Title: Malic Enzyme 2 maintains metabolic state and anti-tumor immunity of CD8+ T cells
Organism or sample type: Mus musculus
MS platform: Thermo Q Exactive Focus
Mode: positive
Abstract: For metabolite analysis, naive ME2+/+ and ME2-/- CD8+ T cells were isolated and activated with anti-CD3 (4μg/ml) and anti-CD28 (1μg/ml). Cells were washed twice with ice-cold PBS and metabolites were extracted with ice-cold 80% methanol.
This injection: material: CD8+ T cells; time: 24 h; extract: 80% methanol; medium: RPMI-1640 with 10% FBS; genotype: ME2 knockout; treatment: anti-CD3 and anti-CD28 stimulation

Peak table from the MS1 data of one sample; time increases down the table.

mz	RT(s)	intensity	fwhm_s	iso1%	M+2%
307.111	177	8.3e5	6	20	-
691.187	177	7.6e5	5	32	-
540.437	177	7.1e5	11	-	-
771.292	177	5.4e5	5	35	-
442.065	177	4.2e5	5	-	-
464.047	177	4.2e5	5	-	-
713.169	177	2.5e5	4	-	-
395.043	177	2.5e5	5	-	-
458.311	177	2.5e5	4	-	-
820.599	177	2.4e5	5	-	-
173.117	177	1.7e5	8	-	-
441.329	177	1.6e5	4	-	-
446.253	177	1.3e5	14	-	-
480.021	177	1.2e5	4	-	-
251.185	177	1.2e5	5	-	-
392.313	177	1.2e5	26	-	-
840.568	178	1.4e6	9	51	14
884.594	178	9.5e5	5	50	21
571.429	178	5.0e5	5	76	-
200.164	178	3.7e5	17	-	-
236.162	178	1.4e5	17	-	-
425.214	178	1.4e5	11	-	-
179.064	178	1.3e5	5	-	-
517.330	179	1.3e6	4	-	-
928.620	179	5.5e5	4	-	-
367.114	179	3.7e5	4	-	-
155.107	179	2.7e5	10	-	-
473.327	180	1.2e6	5	-	-
593.442	180	6.0e5	5	-	-
790.538	181	1.5e6	5	60	-
724.528	181	1.4e6	5	40	-
374.362	181	1.3e6	4	-	-
748.527	181	1.3e6	5	41	-
495.340	181	9.4e5	5	62	-
257.222	181	9.1e5	5	-	-
615.455	181	8.8e5	4	-	-
517.353	181	6.4e5	4	44	-
311.122	181	6.1e5	10	-	-
681.495	181	5.5e5	4	-	-
156.138	181	3.4e5	3	-	-
